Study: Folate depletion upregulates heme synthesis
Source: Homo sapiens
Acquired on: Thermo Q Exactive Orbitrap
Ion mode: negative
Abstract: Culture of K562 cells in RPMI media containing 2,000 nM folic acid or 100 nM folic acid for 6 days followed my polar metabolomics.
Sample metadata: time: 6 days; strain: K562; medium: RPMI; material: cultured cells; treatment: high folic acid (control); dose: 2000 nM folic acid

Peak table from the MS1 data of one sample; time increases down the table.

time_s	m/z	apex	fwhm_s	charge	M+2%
6	100.986	3.2e5	18	-	-
9	281.248	1.8e5	3	-	-
17	118.918	1.8e5	20	-	-
26	76.970	2.9e5	6	-	-
30	76.970	2.9e5	6	-	-
32	166.054	4.8e5	27	-	-
36	76.970	3.1e5	12	-	-
39	100.986	3.1e5	69	-	-
39	135.030	2.0e5	70	-	-
48	76.970	2.6e5	9	-	-
63	91.022	2.2e5	9	-	-
74	91.022	2.1e5	26	-	-
79	166.054	5.6e5	45	-	-
83	95.980	1.5e5	62	-	-
83	90.971	1.3e5	120	-	-
85	166.054	4.8e5	9	-	-
85	76.970	2.9e5	9	-	-
96	883.539	7.9e5	13	1	-
96	834.531	7.7e5	13	1	-
96	836.548	7.0e5	13	1	18
96	819.522	6.9e5	11	1	-
96	775.553	6.4e5	11	1	17
96	887.568	6.1e5	13	1	-
96	745.506	3.5e5	11	-	-
96	911.569	3.1e5	13	1	-
96	865.507	2.8e5	11	1	-
96	771.522	2.4e5	11	-	-
96	463.264	2.4e5	6	2	-
96	909.554	2.3e5	13	1	-
96	799.553	2.2e5	11	1	-
96	393.769	2.1e5	8	2	-
96	797.537	2.0e5	11	1	-
96	719.490	1.8e5	9	-	-
96	857.523	1.8e5	11	1	-
96	449.249	1.7e5	6	2	-
96	793.506	1.6e5	11	-	-
96	913.583	1.6e5	13	1	-
96	465.304	1.6e5	9	1	-
96	859.538	1.5e5	13	1	-
96	867.520	1.4e5	9	-	-
96	801.568	1.2e5	11	-	-
96	795.520	1.2e5	9	-	-
96	845.538	1.2e5	9	-	-
96	810.533	1.1e5	11	1	-
96	791.492	1.0e5	6	-	-
96	808.514	9.9e4	9	1	-
96	847.552	9.3e4	9	-	-
96	817.506	9.3e4	9	-	-
96	416.761	9.1e4	6	2	-
96	379.753	9.1e4	6	2	-
96	392.761	9.0e4	4	2	-
96	769.507	8.7e4	9	-	-
96	843.523	8.2e4	9	-	-
96	83.060	8.1e4	9	-	-
98	861.555	8.4e5	13	1	-
98	760.518	5.1e5	13	1	42
98	786.533	4.7e5	13	1	-
98	889.584	4.1e5	13	1	17
98	945.359	2.9e5	9	1	-
98	833.521	2.8e5	13	-	-
98	697.294	2.6e5	7	1	11
98	720.500	2.3e5	17	1	-
98	852.581	1.4e5	15	1	-
98	814.564	1.0e5	13	-	-
98	802.567	1.0e5	15	1	-
98	807.506	8.1e4	9	-	-
99	534.488	4.0e5	10	1	-
99	536.504	3.4e5	10	1	-
99	365.343	1.8e5	10	1	-
99	239.060	1.6e5	19	-	-
100	746.515	6.4e5	15	-	-
100	722.516	6.1e5	17	1	25
100	806.595	5.8e5	32	1	11
100	868.575	5.4e5	17	1	-
100	844.576	4.8e5	22	1	-
100	764.526	4.7e5	15	1	-
100	842.561	4.2e5	17	1	-
100	866.560	3.8e5	15	1	-
100	804.580	3.5e5	24	1	-
100	644.600	3.3e5	10	1	-
100	339.200	3.3e5	12	1	-
100	699.499	3.2e5	16	-	-
100	750.549	2.9e5	17	1	41
100	778.564	2.9e5	22	1	-
100	894.590	2.6e5	13	1	-
100	772.531	2.2e5	15	-	-
100	892.574	2.2e5	15	1	-
100	91.178	2.2e5	22	-	-
100	840.545	1.9e5	17	1	-
100	91.176	1.6e5	22	-	-
100	854.597	1.6e5	15	1	27
100	872.607	1.5e5	17	1	-
100	806.559	1.5e5	24	1	-
100	273.127	1.5e5	11	2	-
100	758.574	1.5e5	19	-	-
100	830.595	1.4e5	17	1	-
100	645.452	1.3e5	16	1	22
100	740.527	1.3e5	15	1	-
100	832.574	1.2e5	15	1	-
100	826.563	1.2e5	17	1	-
100	816.542	1.1e5	17	1	-
100	896.604	1.1e5	15	1	-
100	421.227	9.8e4	11	1	-
100	91.289	9.6e4	17	-	-
100	307.264	9.3e4	11	-	-
100	91.287	8.0e4	17	-	-
100	94.068	8.0e4	15	-	-
102	325.184	7.2e5	13	1	5
102	673.484	2.6e5	19	1	13
102	646.616	1.8e5	12	1	13
102	327.233	1.7e5	11	1	-
102	688.495	1.4e5	17	1	-
102	671.467	1.4e5	17	1	-
102	698.516	1.1e5	14	-	-
102	509.288	1.0e5	11	1	-
102	698.560	8.5e4	11	1	-
103	311.168	7.5e5	12	1	4
103	766.527	6.9e5	15	1	8
103	716.527	5.2e5	17	1	11
103	700.532	3.6e5	22	1	19
103	714.511	2.9e5	15	1	-
103	309.280	2.6e5	13	1	-
103	874.622	1.9e5	39	1	28
103	832.610	1.4e5	34	1	-
103	329.248	1.4e5	11	1	-
103	828.579	1.3e5	17	1	-
103	337.311	1.0e5	10	1	-
103	689.476	9.5e4	13	1	18
103	672.499	8.1e4	17	-	-
104	297.153	3.2e5	11	1	-
104	265.148	2.6e5	10	1	-
104	616.473	1.2e5	23	1	-
105	253.217	2.4e5	16	1	-
105	761.551	2.1e5	24	1	-
105	388.155	1.6e5	10	1	-
105	700.503	1.4e5	32	-	-
105	726.547	1.4e5	22	1	-
105	303.233	1.3e5	15	1	-
105	297.243	9.8e4	16	1	-
105	279.233	8.6e4	13	1	-
106	267.233	8.7e4	12	-	-
107	763.565	6.8e5	30	1	11
107	227.202	5.2e5	12	-	-
107	241.217	2.9e5	12	1	-
107	528.273	1.4e5	13	1	-
107	482.175	9.0e4	9	1	-
107	506.289	8.4e4	13	1	-
107	552.272	8.3e4	12	1	-
107	269.248	8.1e4	17	-	-
108	327.036	4.2e5	10	1	-
109	297.061	8.5e5	8	1	-
109	399.057	1.2e5	13	-	-
109	597.305	1.2e5	14	1	-
109	271.228	9.4e4	13	-	-
110	345.083	5.4e5	10	1	-
110	413.073	4.6e5	9	1	-
110	464.315	1.2e5	16	-	-
110	309.025	1.0e5	12	-	-
111	584.358	7.3e5	18	1	7
111	329.051	6.0e5	14	1	-
111	368.063	5.9e5	15	1	-
111	299.041	5.7e5	9	-	-
111	199.170	3.4e5	15	1	-
111	480.310	3.3e5	19	1	-
111	343.067	1.9e5	14	-	-
111	555.111	1.7e5	7	-	-
111	297.025	1.5e5	9	-	-
111	488.105	1.4e5	9	-	-
111	242.043	1.4e5	7	-	-
111	400.052	1.2e5	7	-	-
111	628.327	1.0e5	18	1	-
111	474.089	9.9e4	10	-	-
111	599.321	9.5e4	18	-	-
111	164.084	8.5e4	13	-	-
111	604.326	8.3e4	16	1	-
112	382.078	3.2e5	14	-	-
112	308.041	1.3e5	30	-	-
112	308.078	1.2e5	18	-	-
113	582.342	4.2e5	18	1	-
113	409.236	2.7e5	21	-	-
113	328.013	2.5e5	9	-	-
113	478.294	2.0e5	16	1	-
113	460.110	1.3e5	9	-	-
113	211.134	1.2e5	11	-	-
113	220.179	1.0e5	30	-	-
113	452.083	9.4e4	11	-	-
113	167.035	8.4e4	9	-	-
113	457.235	8.3e4	15	-	-
113	630.343	7.9e4	19	-	-
114	282.062	1.8e5	44	-	-
114	426.068	1.7e5	14	-	-
114	452.278	1.6e5	19	-	-
114	412.089	1.3e5	38	-	-
114	355.068	1.1e5	28	-	-
114	380.062	1.1e5	29	-	-
114	387.058	8.1e4	15	-	-
115	498.289	7.4e5	12	1	-
115	282.025	7.1e5	11	1	-
115	242.030	7.1e5	7	1	-
115	311.060	5.6e5	9	1	-
